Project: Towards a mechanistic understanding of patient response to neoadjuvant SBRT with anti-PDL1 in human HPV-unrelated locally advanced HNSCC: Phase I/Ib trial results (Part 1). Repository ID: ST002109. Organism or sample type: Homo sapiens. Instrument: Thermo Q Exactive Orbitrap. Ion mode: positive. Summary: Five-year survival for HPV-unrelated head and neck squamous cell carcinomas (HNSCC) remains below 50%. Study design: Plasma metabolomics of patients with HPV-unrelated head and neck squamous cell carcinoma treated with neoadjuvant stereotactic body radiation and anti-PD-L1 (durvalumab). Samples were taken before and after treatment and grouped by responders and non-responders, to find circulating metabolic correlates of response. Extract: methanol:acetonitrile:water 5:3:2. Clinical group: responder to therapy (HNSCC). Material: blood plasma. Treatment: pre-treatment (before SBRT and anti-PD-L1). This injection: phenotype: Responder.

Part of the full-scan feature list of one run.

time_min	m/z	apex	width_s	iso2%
0.56	160.524	1.5e5	2	-
0.56	172.045	1.4e5	2	-
0.56	149.016	1.3e5	2	-
0.56	92.542	1.3e5	2	-
0.56	107.040	1.2e5	2	-
0.56	225.987	9.5e4	1	-
0.56	136.001	9.1e4	2	-
0.56	231.035	8.9e4	2	-
0.57	86.993	2.4e5	3	-
0.57	72.029	2.3e5	3	-
0.57	71.530	1.8e5	3	-
0.57	84.038	1.8e5	2	-
0.57	96.535	1.3e5	2	-
0.57	89.546	9.8e4	2	-
0.57	101.053	1.5e5	2	-
0.58	284.938	2.5e5	2	-
0.58	198.940	2.5e5	3	-
0.58	458.855	2.4e5	2	-
0.58	101.528	2.4e5	2	-
0.58	157.028	2.3e5	2	-
0.58	238.000	2.1e5	2	-
0.58	181.028	2.0e5	1	-
0.58	346.908	1.7e5	3	-
0.58	157.005	1.6e5	1	-
0.58	90.020	1.4e5	3	-
0.58	264.961	2.9e5	2	-
0.58	106.029	2.9e5	1	-
0.58	213.018	2.8e5	1	-
0.58	538.877	2.7e5	2	-
0.58	168.010	2.6e5	2	-
0.58	115.029	2.6e5	3	-
0.58	668.833	2.6e5	1	-
0.58	84.011	2.5e5	3	-
0.58	353.048	2.3e5	4	-
0.58	106.024	2.3e5	1	-
0.58	706.802	2.2e5	1	-
0.58	80.017	2.2e5	1	-
0.58	196.973	2.1e5	1	-
0.58	326.931	2.1e5	1	-
0.58	224.927	2.1e5	1	-
0.58	134.012	1.9e5	2	-
0.58	124.544	1.9e5	2	-
0.58	80.989	1.9e5	2	-
0.58	140.002	1.8e5	1	-
0.58	67.511	1.7e5	2	-
0.58	158.012	1.6e5	1	-
0.58	201.073	1.6e5	4	-
0.58	130.965	1.5e5	2	-
0.58	126.983	1.4e5	2	-
0.58	113.529	1.4e5	2	-
0.58	206.954	1.3e5	2	-
0.58	143.011	1.3e5	3	-
0.58	177.996	1.3e5	2	-
0.58	93.025	1.3e5	2	-
0.58	170.012	1.2e5	3	-
0.58	410.951	9.3e4	3	-
0.59	894.790	2.8e5	1	-
0.59	309.131	2.6e5	10	-
0.59	301.141	2.3e5	4	-
0.59	576.105	2.1e5	3	-
0.59	650.124	1.7e5	3	-
0.59	108.537	1.5e5	4	-
0.59	693.833	1.4e5	3	-
0.59	544.894	2.5e5	2	-
0.59	612.881	2.3e5	1	-
0.59	674.851	2.3e5	1	-
0.59	681.834	2.1e5	1	-
0.59	456.844	1.9e5	2	-
0.59	524.832	1.9e5	1	-
0.59	829.807	1.8e5	2	-
0.59	268.961	1.4e5	4	-
0.59	659.839	1.1e5	2	-
0.60	809.821	2.8e5	1	-
0.60	783.814	2.7e5	1	-
0.60	775.828	2.6e5	1	-
0.60	110.072	2.5e5	4	-
0.60	161.128	2.5e5	3	-
0.60	843.815	2.2e5	1	-
0.60	633.149	1.6e5	4	-
0.60	877.809	1.5e5	1	-
0.60	195.099	1.4e5	3	-
0.60	651.122	1.3e5	2	-
0.60	157.080	1.1e5	4	-
0.60	338.965	1.0e5	2	-
0.60	313.035	2.7e5	2	-
0.60	485.112	2.7e5	6	-
0.60	474.940	2.5e5	2	-
0.60	608.868	2.4e5	2	-
0.60	745.345	2.1e5	1	-
0.60	327.051	2.0e5	2	-
0.60	715.827	2.0e5	1	-
0.60	851.802	1.9e5	1	-
0.60	406.952	1.9e5	2	-
0.60	791.802	1.5e5	1	-
0.60	381.023	1.3e5	1	-
0.60	135.053	1.2e5	4	-
0.60	263.056	1.2e5	4	-
0.60	769.807	1.1e5	2	-
0.60	197.101	1.0e5	3	-
0.61	948.805	2.7e5	1	-
0.61	658.836	2.6e5	1	-
0.61	836.791	2.2e5	1	-
0.61	616.855	2.0e5	1	-
0.61	700.816	1.9e5	1	-
0.61	904.777	1.8e5	1	-
0.61	336.015	1.8e5	2	-
0.61	542.927	1.7e5	2	-
0.61	779.339	1.6e5	1	-
0.61	577.103	1.6e5	4	-
0.61	245.048	1.6e5	2	-
0.61	216.015	1.5e5	2	-
0.61	610.914	1.3e5	2	-
0.61	192.074	1.3e5	2	-
0.61	855.312	1.3e5	1	-
0.61	422.926	1.2e5	1	-
0.61	268.028	1.1e5	1	-
0.61	181.083	1.1e5	2	-
0.61	490.914	1.0e5	2	-
0.62	750.785	2.9e5	2	-
0.62	614.811	2.9e5	2	-
0.62	682.797	2.8e5	1	-
0.62	546.822	2.5e5	2	-
0.62	532.847	2.1e5	1	-
0.62	964.779	2.0e5	2	-
0.62	886.759	1.8e5	1	-
0.62	79.990	1.6e5	2	-
0.62	328.884	1.6e5	2	-
0.62	84.912	1.5e5	2	-
0.62	189.052	1.5e5	4	-
0.62	193.035	1.4e5	2	-
0.62	257.078	1.3e5	2	-
0.62	167.031	1.2e5	2	-
0.62	271.952	2.7e5	1	-
0.62	776.793	2.5e5	1	-
0.62	844.780	2.3e5	2	-
0.62	82.027	2.1e5	3	-
0.62	285.988	2.0e5	1	-
0.62	912.767	1.6e5	1	-
0.62	189.135	1.1e5	2	-
0.62	137.010	8.1e4	2	-
0.62	101.004	7.7e4	2	-
0.63	300.004	2.0e5	1	-
0.63	275.001	2.0e5	1	-
0.63	114.893	1.7e5	3	-
0.63	165.988	1.5e5	2	-
0.63	222.988	1.2e5	2	-
0.63	287.014	2.9e5	1	-
0.63	148.935	2.7e5	2	-
0.63	180.003	2.5e5	1	-
0.63	339.027	2.1e5	1	-
0.63	176.029	1.9e5	2	-
0.63	139.531	1.9e5	1	-
0.63	298.052	1.8e5	4	-
0.63	120.966	1.8e5	1	-
0.63	192.999	1.3e5	2	-
0.64	208.891	2.9e5	2	-
0.64	308.954	2.9e5	1	-
0.64	151.039	2.8e5	3	-
0.64	212.839	2.8e5	2	-
0.64	126.055	2.4e5	1	-
0.64	265.023	2.2e5	3	-
0.64	359.091	2.1e5	1	-
0.64	429.062	1.8e5	2	-
0.64	207.998	1.8e5	1	-
0.64	214.836	2.6e5	2	-
0.64	276.119	2.1e5	3	-
0.64	157.061	1.7e5	6	-
0.64	154.880	1.6e5	2	-
0.64	103.040	1.1e5	1	-
0.65	360.150	2.9e5	4	-
0.65	143.082	2.6e5	2	-
0.65	201.030	1.8e5	2	-
0.65	80.050	1.6e5	3	-
0.65	358.087	2.6e5	1	-
0.65	170.079	2.6e5	1	-
0.65	74.024	2.6e5	1	-
0.65	215.016	2.3e5	1	-
0.65	348.070	2.0e5	4	-
0.65	219.097	1.5e5	5	-
0.65	157.097	1.5e5	1	-
0.65	87.045	1.4e5	66	-
0.65	113.035	1.4e5	3	-
0.65	232.044	1.4e5	2	-
0.65	134.118	1.2e5	2	-
0.65	112.051	1.1e5	3	-
0.65	124.051	9.9e4	68	-
0.66	210.050	2.7e5	1	-
0.66	174.014	2.6e5	1	-
0.66	290.160	2.5e5	1	-
0.66	255.038	2.5e5	3	-
0.66	142.086	2.2e5	3	-
0.66	207.149	2.0e5	2	-
0.66	122.097	2.0e5	2	-
0.66	260.106	2.0e5	1	-
0.66	69.071	1.8e5	1	-
0.66	319.004	1.8e5	2	-
0.66	163.060	1.8e5	9	-
0.66	219.047	1.5e5	3	-
0.66	171.062	1.5e5	4	-
0.66	137.096	1.4e5	2	-
